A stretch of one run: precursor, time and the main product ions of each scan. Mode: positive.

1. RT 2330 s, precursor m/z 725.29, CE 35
mz,intensity
376.27,6
443.10,9
602.95,5
610.95,4
631.07,5
661.36,100
681.07,6
689.06,9
704.99,8
706.18,8
707.21,45
708.37,32

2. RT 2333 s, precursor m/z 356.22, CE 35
mz,intensity
215.21,4
243.05,100
268.03,5
309.98,7
311.13,13
328.05,5
337.44,10
338.14,33

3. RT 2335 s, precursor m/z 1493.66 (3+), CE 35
mz,intensity
657.23,13
849.83,12
1187.44,10
1384.86,61
1396.85,37
1397.60,14
1402.56,11
1451.03,10
1457.48,11
1471.76,15
1473.82,25
1475.70,73
1476.79,100
1640.54,13
1729.99,10
1750.57,10
1831.15,60
1912.24,92

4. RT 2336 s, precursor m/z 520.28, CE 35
mz,intensity
227.02,18
231.19,6
249.17,8
276.18,19
294.18,100
374.13,24
391.19,10
392.33,9
433.27,7
441.27,7
474.32,7
476.44,7
477.08,18
484.20,22
492.35,9
501.47,22
502.24,69
503.09,12

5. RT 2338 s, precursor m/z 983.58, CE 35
mz,intensity
342.34,8
396.99,44
468.01,17
488.46,9
495.61,9
496.24,71
625.23,100
738.20,40
860.96,15
937.98,10
939.27,11
947.16,11
947.80,10
960.73,9
963.24,8
964.76,32
965.58,62
966.52,13

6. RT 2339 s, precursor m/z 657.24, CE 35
mz,intensity
204.08,15
274.18,11
366.09,41
521.01,11
536.40,14
537.06,49
542.12,9
543.09,13
563.04,25
613.19,23
621.05,30
628.61,9
637.14,16
638.43,57
639.28,100
640.29,11
649.22,9
656.95,10

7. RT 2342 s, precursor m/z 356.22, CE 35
mz,intensity
161.04,7
225.16,4
242.52,17
243.12,100
253.16,6
266.98,5
268.05,8
310.18,11
311.12,14
312.24,6
312.99,15
315.03,5
327.28,4
328.10,6
337.22,8
338.08,69
339.06,10

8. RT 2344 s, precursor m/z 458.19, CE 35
mz,intensity
229.00,23
230.02,23
233.01,16
336.93,17
343.07,18
344.98,97
355.05,17
395.20,9
413.23,20
414.06,21
415.04,77
422.06,13
423.18,30
429.48,17
430.17,54
439.22,19
440.17,100
441.16,57

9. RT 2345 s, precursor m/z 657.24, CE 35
mz,intensity
204.07,10
274.02,6
366.14,23
534.89,14
537.04,35
542.84,8
562.94,18
592.31,7
596.70,7
612.82,17
613.73,6
614.59,7
621.17,20
637.03,17
638.13,22
639.02,100
640.24,13
647.56,11

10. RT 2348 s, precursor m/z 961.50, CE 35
mz,intensity
458.09,28
554.07,21
572.11,30
589.20,21
617.34,54
657.33,20
667.19,48
684.44,34
685.33,68
702.19,71
798.32,26
815.51,24
846.56,60
860.51,100
924.85,23
942.89,68
943.57,42
944.56,60

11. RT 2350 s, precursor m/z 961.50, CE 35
mz,intensity
526.10,16
554.23,13
571.22,21
572.26,16
589.29,20
617.43,31
657.15,21
667.35,26
684.53,17
685.38,49
702.18,53
798.42,25
815.21,21
846.55,48
860.48,100
942.79,40
943.55,30
944.57,31

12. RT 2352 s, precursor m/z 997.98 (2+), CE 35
mz,intensity
484.31,14
719.32,10
803.40,25
804.50,19
876.89,15
932.42,12
962.59,17
976.74,10
979.99,24
980.70,100
981.62,33
1192.54,23
1310.60,18
1323.01,15
1324.02,10
1423.65,12
1475.71,13
1495.41,10

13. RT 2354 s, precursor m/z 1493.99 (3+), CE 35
mz,intensity
1249.42,19
1267.72,22
1326.68,23
1342.58,33
1357.80,21
1384.62,45
1396.91,78
1432.91,25
1433.80,22
1441.90,24
1450.18,21
1456.05,22
1458.53,21
1475.77,100
1476.72,84
1830.92,65
1911.76,55
1912.39,76

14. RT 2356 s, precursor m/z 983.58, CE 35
mz,intensity
397.01,34
468.20,15
496.10,67
624.66,27
625.37,93
738.44,21
846.81,21
860.96,34
869.25,16
939.66,15
940.76,16
946.68,21
947.68,22
955.29,14
956.28,18
964.59,58
965.37,100
966.14,26

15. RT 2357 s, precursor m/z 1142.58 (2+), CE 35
mz,intensity
896.65,11
938.56,12
1005.88,11
1029.36,16
1060.89,10
1096.73,10
1107.38,15
1109.92,12
1112.04,16
1114.91,15
1115.91,23
1120.14,16
1123.97,97
1124.75,100
1125.62,12
1126.65,13
1818.82,14
1819.80,16

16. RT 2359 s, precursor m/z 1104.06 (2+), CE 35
mz,intensity
933.83,21
974.82,16
983.31,21
989.13,18
998.28,18
1030.56,21
1031.33,16
1038.36,17
1039.30,48
1040.18,15
1046.45,26
1047.78,98
1054.85,47
1081.58,32
1082.37,15
1086.30,71
1087.26,100
1090.31,54

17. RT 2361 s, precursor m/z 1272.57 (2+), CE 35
mz,intensity
764.39,100
765.38,19
949.46,17
950.42,20
1080.51,19
1089.22,54
1150.56,34
1170.86,30
1254.93,20
1465.69,34
1466.69,17
1594.61,46
1595.73,21
1693.73,20
1763.60,34
1764.72,36
1780.67,54
1781.69,26

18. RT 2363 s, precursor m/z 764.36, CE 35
mz,intensity
455.17,20
521.27,21
538.27,63
584.28,32
590.46,23
601.21,24
618.34,50
636.34,18
650.45,19
677.43,16
719.33,17
720.25,17
728.14,32
729.40,23
735.47,26
745.56,100
746.44,97
747.35,93

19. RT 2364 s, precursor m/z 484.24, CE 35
mz,intensity
282.11,6
300.07,29
310.15,11
371.27,5
431.22,10
436.34,6
438.01,7
439.21,7
440.16,15
441.07,9
448.21,12
449.22,6
455.63,10
456.40,15
464.45,6
465.43,21
466.23,100
467.26,10

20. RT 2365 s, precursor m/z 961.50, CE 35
mz,intensity
526.32,17
554.16,14
572.21,19
589.39,15
617.34,20
667.28,24
685.13,39
702.42,42
798.30,21
815.36,15
846.50,55
860.42,100
924.82,20
925.78,15
942.25,21
943.13,67
943.93,32
944.65,24

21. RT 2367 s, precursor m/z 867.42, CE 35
mz,intensity
624.69,8
625.37,34
731.03,9
745.01,11
752.98,12
821.06,6
823.40,8
830.99,13
831.87,7
837.46,6
839.61,6
845.20,6
847.10,10
848.10,11
849.21,100
850.56,8
855.17,8
857.47,9

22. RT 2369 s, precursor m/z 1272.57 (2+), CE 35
mz,intensity
764.43,100
949.46,31
950.46,24
1080.75,33
1089.54,73
1150.62,29
1151.59,29
1170.98,32
1255.65,34
1465.69,24
1466.70,39
1594.76,36
1595.72,49
1596.63,28
1764.68,39
1765.72,27
1780.67,35
1781.69,47

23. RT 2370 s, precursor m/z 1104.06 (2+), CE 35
mz,intensity
933.66,17
940.83,12
989.45,25
1030.86,29
1038.89,33
1039.78,25
1047.52,38
1048.25,30
1054.52,29
1055.27,17
1073.33,15
1078.52,12
1081.50,26
1085.78,47
1086.87,100
1087.65,23
1089.86,23
1090.54,25

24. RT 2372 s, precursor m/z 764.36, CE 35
mz,intensity
455.25,16
521.32,16
538.49,44
584.31,31
590.21,16
601.33,20
618.32,43
636.32,21
650.40,20
671.06,13
717.65,14
719.50,19
728.26,27
729.32,16
735.55,25
745.62,95
746.45,100
747.45,71

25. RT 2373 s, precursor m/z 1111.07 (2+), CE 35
mz,intensity
939.30,14
974.43,14
996.77,16
997.60,15
1037.32,19
1046.02,19
1055.00,17
1061.60,22
1064.71,25
1067.16,14
1074.55,19
1075.41,21
1082.58,15
1091.93,31
1092.64,86
1093.27,19
1093.93,100
1097.28,13

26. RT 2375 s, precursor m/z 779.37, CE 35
mz,intensity
480.27,9
551.44,14
658.08,8
664.42,23
665.25,8
666.38,16
684.86,9
734.34,15
742.79,11
743.69,11
748.72,10
750.92,8
751.59,15
758.85,10
761.17,100
762.35,41
763.64,9
769.61,12

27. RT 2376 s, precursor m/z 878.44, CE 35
mz,intensity
741.74,11
756.06,12
765.35,30
774.25,10
792.40,13
804.66,9
833.27,17
841.42,10
842.28,23
843.28,17
848.05,9
850.45,23
855.89,11
857.88,14
859.58,94
860.49,100
861.42,56
863.41,10

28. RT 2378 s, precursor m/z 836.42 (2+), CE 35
mz,intensity
397.31,41
407.35,26
522.34,70
724.44,95
788.14,70
817.36,48
818.47,100
948.48,96
949.47,24
1015.47,46
1063.50,25
1150.58,95
1151.56,31
1162.45,41
1265.54,61
1275.60,53
1378.64,68
1379.66,33

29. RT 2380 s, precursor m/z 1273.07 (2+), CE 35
mz,intensity
764.36,100
765.40,75
949.43,31
950.46,40
1080.56,29
1089.75,81
1151.54,38
1170.91,37
1255.82,35
1466.63,41
1594.70,35
1595.71,62
1596.75,29
1763.80,41
1764.76,31
1765.83,40
1780.63,65
1781.71,58

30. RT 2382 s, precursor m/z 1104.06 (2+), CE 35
mz,intensity
974.17,22
988.96,19
1024.46,16
1038.17,14
1039.30,33
1040.25,14
1047.75,53
1054.98,41
1060.39,14
1062.46,14
1068.43,14
1072.70,15
1073.72,14
1081.83,29
1085.79,54
1086.86,100
1087.71,33
1090.13,24

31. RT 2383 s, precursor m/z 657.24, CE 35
mz,intensity
366.19,18
397.25,34
536.31,12
537.04,44
542.61,9
563.03,26
595.40,10
613.16,18
620.40,10
621.16,18
622.15,12
628.54,13
636.47,13
637.28,18
638.44,61
639.25,100
640.20,27
647.67,13

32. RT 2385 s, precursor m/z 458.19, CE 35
mz,intensity
229.04,18
230.11,15
233.10,16
337.05,10
343.29,17
345.00,57
355.14,17
373.16,15
413.28,32
414.36,35
415.08,99
422.19,14
423.06,20
430.16,49
438.01,16
439.48,53
440.25,100
441.13,60

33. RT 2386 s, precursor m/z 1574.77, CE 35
mz,intensity
627.33,8
657.35,10
736.33,9
869.22,8
948.54,64
1047.41,12
1065.39,13
1150.54,66
1160.54,17
1178.54,12
1323.55,15
1341.53,17
1378.55,17
1410.83,11
1428.77,13
1538.79,15
1555.48,9
1556.69,100

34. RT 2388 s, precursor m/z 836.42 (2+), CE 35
mz,intensity
397.25,41
407.33,27
522.31,63
724.36,100
788.08,54
817.40,26
818.17,45
819.06,34
948.48,82
1015.45,45
1150.58,63
1151.56,31
1162.50,44
1265.55,60
1266.62,26
1275.50,44
1276.47,26
1378.70,52

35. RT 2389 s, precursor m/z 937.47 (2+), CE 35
mz,intensity
836.41,100
837.06,52
919.44,6
920.28,5

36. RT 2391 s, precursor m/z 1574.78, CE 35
mz,intensity
900.37,19
917.39,16
948.51,85
949.43,28
1065.44,15
1150.43,96
1151.49,64
1161.49,15
1265.66,15
1323.54,23
1341.46,36
1360.15,17
1378.63,25
1446.69,17
1531.62,18
1539.35,33
1556.79,100
1557.72,85

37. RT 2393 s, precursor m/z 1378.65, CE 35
mz,intensity
930.55,11
948.09,16
948.73,54
982.50,12
1127.66,15
1150.52,100
1178.79,14
1303.84,11
1308.26,10
1323.71,10
1333.36,16
1341.54,14
1342.73,12
1349.88,13
1356.50,13
1359.49,47
1360.27,24
1360.88,54

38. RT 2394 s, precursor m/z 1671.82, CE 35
mz,intensity
657.40,13
724.48,16
868.39,11
948.70,39
1132.40,13
1144.66,13
1150.70,35
1394.23,12
1438.77,25
1524.95,11
1526.02,28
1543.73,36
1605.82,16
1626.64,16
1635.88,45
1640.07,13
1653.80,100
1654.88,17

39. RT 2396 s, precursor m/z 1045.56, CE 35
mz,intensity
553.41,42
734.30,13
758.49,12
843.51,10
853.40,12
871.40,32
985.49,41
1000.92,11
1001.69,14
1009.44,18
1010.53,22
1012.24,10
1013.99,14
1015.50,43
1018.64,16
1026.86,59
1027.69,100
1028.60,66

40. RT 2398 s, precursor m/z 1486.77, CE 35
mz,intensity
1054.68,6
1405.76,6
1422.79,100
1469.79,4

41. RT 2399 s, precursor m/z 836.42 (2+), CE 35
mz,intensity
397.31,39
522.36,65
724.31,80
788.07,64
816.02,32
817.05,32
817.85,90
818.62,100
819.55,32
821.57,32
948.49,88
1015.47,40
1150.56,79
1162.51,38
1265.61,56
1266.69,29
1275.62,44
1378.58,65

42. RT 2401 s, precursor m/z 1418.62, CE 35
mz,intensity
728.41,12
845.43,11
959.46,17
1041.64,14
1058.37,43
1205.33,18
1336.72,16
1337.62,15
1354.56,75
1365.51,27
1366.50,15
1381.49,10
1382.52,100
1383.57,72
1384.53,38
1399.80,35
1400.56,100
1401.49,77

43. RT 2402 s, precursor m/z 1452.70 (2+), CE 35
mz,intensity
1233.66,15
1346.03,11
1347.60,9
1400.34,10
1401.49,28
1412.07,9
1418.55,44
1419.66,7
1420.69,18
1421.32,9
1422.79,28
1434.90,12
1486.82,100
1487.82,14
1557.79,28
1628.82,7
1671.66,8
1889.87,8

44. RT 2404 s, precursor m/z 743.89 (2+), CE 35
mz,intensity
369.18,16
486.29,13
550.27,37
663.35,33
702.98,13
703.58,13
712.05,100
725.86,13
726.59,16
735.09,12
776.42,22
824.39,13
904.50,20
937.49,17
941.56,9
1005.45,31
1118.59,19
1233.60,9

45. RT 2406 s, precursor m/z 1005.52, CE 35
mz,intensity
941.58,100
990.25,5

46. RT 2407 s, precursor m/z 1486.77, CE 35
mz,intensity
1054.64,5
1405.84,6
1422.77,100

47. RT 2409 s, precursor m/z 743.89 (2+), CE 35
mz,intensity
369.26,17
436.26,10
486.23,10
550.28,33
663.39,26
703.37,29
711.52,11
712.16,100
724.76,10
725.55,20
726.59,20
776.42,22
824.33,13
904.55,19
937.52,16
1005.43,31
1118.63,20
1233.66,9

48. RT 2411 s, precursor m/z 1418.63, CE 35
mz,intensity
942.62,12
959.52,11
1041.44,13
1058.50,41
1319.56,15
1337.67,13
1354.36,42
1365.33,18
1366.56,16
1372.93,18
1374.63,11
1381.89,28
1382.65,77
1383.57,47
1384.64,18
1399.75,30
1400.62,100
1401.76,39

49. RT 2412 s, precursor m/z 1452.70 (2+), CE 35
mz,intensity
1118.55,7
1233.62,18
1346.28,17
1347.54,13
1383.53,8
1384.80,7
1400.53,11
1401.51,23
1417.91,7
1418.61,37
1419.59,7
1420.91,23
1422.84,23
1434.83,13
1435.68,11
1486.72,100
1487.77,16
1557.85,31

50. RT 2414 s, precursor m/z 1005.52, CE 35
mz,intensity
941.53,100
986.77,6
987.56,6

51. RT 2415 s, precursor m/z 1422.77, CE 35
mz,intensity
937.65,6
1010.60,6
1036.11,6
1037.12,8
1054.73,100
1148.56,4
1248.63,5
1362.63,8
1378.17,7
1378.90,24
1385.72,13
1386.82,15
1387.69,11
1388.55,6
1402.96,8
1403.81,24
1404.82,55
1405.78,78

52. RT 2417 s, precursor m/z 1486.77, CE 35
mz,intensity
1054.67,5
1405.79,6
1422.82,100
1469.72,4

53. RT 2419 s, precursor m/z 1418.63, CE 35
mz,intensity
728.54,17
1040.59,13
1058.47,25
1268.58,13
1284.67,14
1286.33,19
1304.32,14
1310.73,19
1354.52,52
1364.85,12
1365.53,25
1381.93,40
1382.61,100
1383.49,48
1384.51,35
1399.97,86
1400.74,83
1401.64,64

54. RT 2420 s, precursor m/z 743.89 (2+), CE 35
mz,intensity
369.18,23
486.24,20
550.28,48
623.12,12
663.32,43
694.39,12
702.85,18
703.63,28
711.91,100
712.59,29
725.26,36
726.39,54
735.22,16
776.42,32
904.48,28
937.52,23
1005.67,34
1118.58,23

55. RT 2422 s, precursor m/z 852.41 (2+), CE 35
mz,intensity
397.33,30
554.29,69
756.36,95
804.16,100
815.87,26
833.76,98
834.64,54
948.47,78
949.46,32
1029.44,23
1047.35,46
1150.51,86
1176.43,26
1194.60,37
1265.52,47
1289.55,26
1307.55,56
1378.57,39

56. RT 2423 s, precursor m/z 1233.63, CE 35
mz,intensity
1054.61,6
1118.55,4
1152.56,5
1169.68,100
1215.63,7
1216.59,5

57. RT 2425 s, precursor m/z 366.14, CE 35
mz,intensity
126.10,10
137.99,65
144.07,7
167.94,51
186.01,34
203.98,100
216.88,8
251.16,8
322.16,9
323.05,9
324.56,5
325.19,6
337.25,9
338.13,10
347.23,34
348.05,63
348.98,17
365.99,6

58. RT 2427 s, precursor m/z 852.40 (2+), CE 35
mz,intensity
397.20,25
554.33,56
737.90,21
756.31,66
804.25,76
832.93,23
833.85,100
834.77,37
948.55,54
1047.34,32
1150.49,68
1151.56,22
1176.53,21
1194.42,29
1265.59,31
1307.46,27
1308.52,23
1378.60,30

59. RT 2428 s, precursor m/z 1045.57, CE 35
mz,intensity
521.14,8
741.31,8
758.50,17
827.49,5
845.66,5
985.55,5
997.55,7
999.74,4
1001.07,8
1001.68,18
1009.71,12
1010.71,7
1011.75,5
1015.05,4
1015.70,32
1026.81,14
1027.59,100
1028.61,41

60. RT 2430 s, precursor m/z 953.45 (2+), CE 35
mz,intensity
852.47,100
853.09,35
922.60,5
935.37,10
936.25,6

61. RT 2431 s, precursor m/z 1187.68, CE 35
mz,intensity
758.44,11
812.57,13
827.53,8
926.56,10
1013.66,11
1030.57,10
1031.59,23
1127.20,13
1127.87,27
1139.58,9
1143.85,29
1151.76,11
1152.77,15
1153.71,8
1157.79,26
1168.89,11
1169.70,100
1170.70,48

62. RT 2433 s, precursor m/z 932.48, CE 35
mz,intensity
521.30,6
698.42,7
741.45,16
758.40,13
870.57,5
884.49,8
885.49,5
888.50,21
896.66,11
897.61,7
902.54,29
913.62,30
914.56,100
915.51,34

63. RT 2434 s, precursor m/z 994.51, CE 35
mz,intensity
465.21,8
530.24,13
768.37,8
881.61,14
932.57,10
948.38,8
949.53,12
950.52,26
958.44,25
959.50,18
966.02,9
966.65,44
971.96,9
972.87,9
975.71,18
976.55,100
977.52,80
978.87,10

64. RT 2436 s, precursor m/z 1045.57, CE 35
mz,intensity
521.24,7
590.39,5
634.39,4
741.40,9
758.43,17
827.60,6
845.47,10
983.57,7
997.55,9
1001.62,28
1009.56,11
1010.61,10
1015.60,40
1024.31,4
1026.85,16
1027.64,100
1028.61,43
1029.99,5

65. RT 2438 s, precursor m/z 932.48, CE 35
mz,intensity
497.32,6
503.21,5
521.25,8
698.40,6
740.97,7
741.65,12
758.55,13
827.56,5
870.48,7
884.63,11
888.58,26
895.59,5
896.44,12
897.45,11
902.54,42
913.71,38
914.59,100
915.53,45

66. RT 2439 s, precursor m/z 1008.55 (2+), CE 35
mz,intensity
758.39,37
780.12,22
836.54,98
845.45,37
894.20,16
932.51,85
942.75,27
943.63,37
951.10,100
951.72,28
971.52,67
990.47,24
991.37,29
993.37,16
1045.57,82
1084.59,36
1201.77,75
1314.85,27

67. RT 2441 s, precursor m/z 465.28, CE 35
mz,intensity
196.20,4
211.04,5
239.05,10
251.08,4
319.20,5
336.21,5
352.17,24
362.31,11
380.11,23
419.38,15
420.77,16
421.52,10
429.18,5
436.61,7
437.28,63
446.53,14
447.25,100
448.12,10

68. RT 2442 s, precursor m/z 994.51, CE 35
mz,intensity
530.34,13
739.54,8
768.36,7
863.21,7
881.53,18
932.41,17
949.63,10
950.62,21
957.99,6
958.64,22
959.54,19
966.48,46
972.98,14
973.93,6
975.86,30
976.58,100
977.49,91
979.42,11

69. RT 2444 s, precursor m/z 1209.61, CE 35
mz,intensity
1096.60,5
1108.47,9
1147.71,4
1148.70,8
1164.77,8
1165.63,39
1173.71,13
1174.62,11
1181.10,5
1181.72,10
1190.67,13
1191.58,100
1192.72,37

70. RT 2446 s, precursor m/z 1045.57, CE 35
mz,intensity
521.30,9
664.39,6
741.59,8
758.49,16
845.44,5
927.51,5
972.07,7
980.87,7
981.64,5
985.48,5
998.66,5
1001.68,25
1009.65,11
1010.54,10
1015.66,25
1026.65,15
1027.60,100
1028.69,33

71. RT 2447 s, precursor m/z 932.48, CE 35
mz,intensity
521.19,8
698.40,6
741.57,7
758.39,10
870.65,4
884.61,13
885.86,9
888.49,22
895.79,8
896.56,9
897.45,7
898.62,5
901.78,6
902.56,25
913.55,26
914.49,100
915.51,42
916.69,4

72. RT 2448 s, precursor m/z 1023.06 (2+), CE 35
mz,intensity
389.26,8
748.49,10
752.39,19
770.34,18
918.55,9
923.25,12
1004.64,9
1005.47,11
1178.58,9
1275.18,11
1275.80,100
1276.78,39
1386.71,14
1387.73,8
1403.70,15
1518.71,20
1519.76,12
1656.69,8

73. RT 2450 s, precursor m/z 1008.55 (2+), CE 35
mz,intensity
758.50,25
836.87,95
845.59,27
932.52,70
933.61,23
942.41,23
951.41,100
971.55,39
972.63,23
990.51,35
991.39,37
993.71,17
1045.67,65
1046.66,22
1084.56,34
1201.78,61
1202.86,24
1314.92,20

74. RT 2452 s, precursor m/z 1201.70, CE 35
mz,intensity
758.33,11
826.57,14
932.50,11
940.66,21
1027.57,13
1044.75,9
1045.64,18
1123.67,15
1141.61,36
1153.60,9
1157.84,28
1165.64,16
1166.55,15
1171.11,7
1171.72,29
1183.14,24
1183.87,100
1184.76,36

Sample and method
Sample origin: Homo sapiens
Mass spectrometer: Thermo LTQ XL
Treatment: exercise on treadmill
Fraction: gel slice 2
Method: gel loaded with 175ug_Peptide
Material: sweat
Run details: chromatography: Reversed phase; Easy-Spray PepMap 50µm x 150µm, 100Å, 2µm
Title: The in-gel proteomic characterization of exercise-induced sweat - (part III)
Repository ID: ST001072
